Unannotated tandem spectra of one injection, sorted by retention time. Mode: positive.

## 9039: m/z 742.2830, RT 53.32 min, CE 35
- minor (<10%): 399.3400, 577.2731, 706.5240, 613.3170
- moderate (10-40%): 595.2271, 649.3757
- major (>40%): 724.2971, 417.2855

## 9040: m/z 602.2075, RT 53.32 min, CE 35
- minor (<10%): 363.2134, 380.9562, 583.3674, 327.0704, 584.2145
- moderate (10-40%): 205.1248, 345.1158, 584.9465
- major (>40%): 452.9986

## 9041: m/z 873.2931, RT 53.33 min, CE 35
- minor (<10%): 651.4370, 669.3233, 289.0054, 453.1289, 613.2962, 417.3713
- moderate (10-40%): 597.4471, 564.5274, 828.3918, 566.3167, 565.3232, 435.3762, 742.3248, 708.3866, 724.5767, 614.2709, 829.2640, 797.3849, 596.5447, 436.5007, 419.4034
- major (>40%): 744.4756, 855.3953, 743.2790, 726.4127, 615.2620, 725.3696, 854.3249

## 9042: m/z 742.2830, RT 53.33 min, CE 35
- minor (<10%): 577.3708, 578.2817, 399.2756, 649.3060, 650.2297, 435.2773, 613.2863, 614.3770, 707.4504, 400.3853
- moderate (10-40%): 595.2371, 596.3745, 418.2973
- major (>40%): 724.3011, 725.2988, 417.2981

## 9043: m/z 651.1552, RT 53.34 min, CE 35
- minor (<10%): 565.1924, 433.1537
- major (>40%): 271.0679, 519.1528

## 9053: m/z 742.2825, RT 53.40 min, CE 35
- minor (<10%): 706.4754, 649.4005, 577.2475, 435.2985, 399.3355, 613.3455
- moderate (10-40%): 417.3303, 595.4122
- major (>40%): 724.3175

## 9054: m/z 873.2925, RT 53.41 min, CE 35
- minor (<10%): 437.3715, 567.1496, 418.3067, 829.5823, 468.6628, 519.2126, 500.4448, 837.2983, 453.3623, 596.1282
- moderate (10-40%): 615.3299, 565.3513, 614.3505, 566.1370, 597.5172, 435.2551, 564.4978, 419.3862, 613.1757, 436.4141, 742.5842
- major (>40%): 744.2927, 743.3884, 726.4025, 855.5185, 725.1519, 854.4549, 828.4792

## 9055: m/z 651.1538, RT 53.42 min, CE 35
- minor (<10%): 433.1601
- major (>40%): 271.0963, 519.1912

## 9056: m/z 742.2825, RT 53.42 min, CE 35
- minor (<10%): 650.2751, 613.3511, 707.4208, 566.3284, 649.2696, 577.3231, 706.4326, 399.3038, 578.2682, 469.4074, 436.3455, 567.3138
- moderate (10-40%): 595.2342, 417.3237, 596.3215, 435.3098, 418.3383
- major (>40%): 724.3256, 725.3088

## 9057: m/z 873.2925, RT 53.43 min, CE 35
- minor (<10%): 798.3684, 843.0119, 829.5963, 616.2134, 837.4493, 564.3348, 708.4946, 437.4446, 565.3246, 271.0523, 417.3833
- moderate (10-40%): 597.2770, 743.6961, 566.2858, 745.3343, 727.4315, 856.3751, 598.4175, 419.2805, 582.2375, 519.1144, 453.2645
- major (>40%): 744.3809, 726.4468, 855.3688, 615.2761

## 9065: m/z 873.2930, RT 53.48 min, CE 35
- minor (<10%): 418.2737, 827.3250, 519.4081, 811.5379, 548.2733, 681.5518, 857.8384, 724.1230
- moderate (10-40%): 828.3895, 854.5397, 564.2828, 436.2031, 566.2606, 596.2940, 651.3591, 437.3978, 435.0795, 797.4820, 614.2753, 453.5050
- major (>40%): 744.4559, 726.4849, 743.4291, 855.3952, 565.3665, 725.3060, 615.3692, 597.4588

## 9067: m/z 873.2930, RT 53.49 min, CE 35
- minor (<10%): 437.3886, 598.3696, 565.6527, 811.3548, 708.5837, 829.4073, 567.5762, 836.5889, 837.5001, 842.7188, 812.5403
- moderate (10-40%): 745.3416, 856.3405, 597.3515, 727.5325, 566.4576, 419.4025, 616.3541
- major (>40%): 744.3710, 726.3181, 615.2797, 855.3648

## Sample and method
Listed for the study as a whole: Petroselinum crispum, blank sample
Acquired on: LTQ-FT (Thermo Fisher Scientific)
Run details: organism: Petroselinum crispum; tissue: root; cultivar: Paramount; treatment: cultivation shelf grown
Data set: LC-MS analysis of parsley
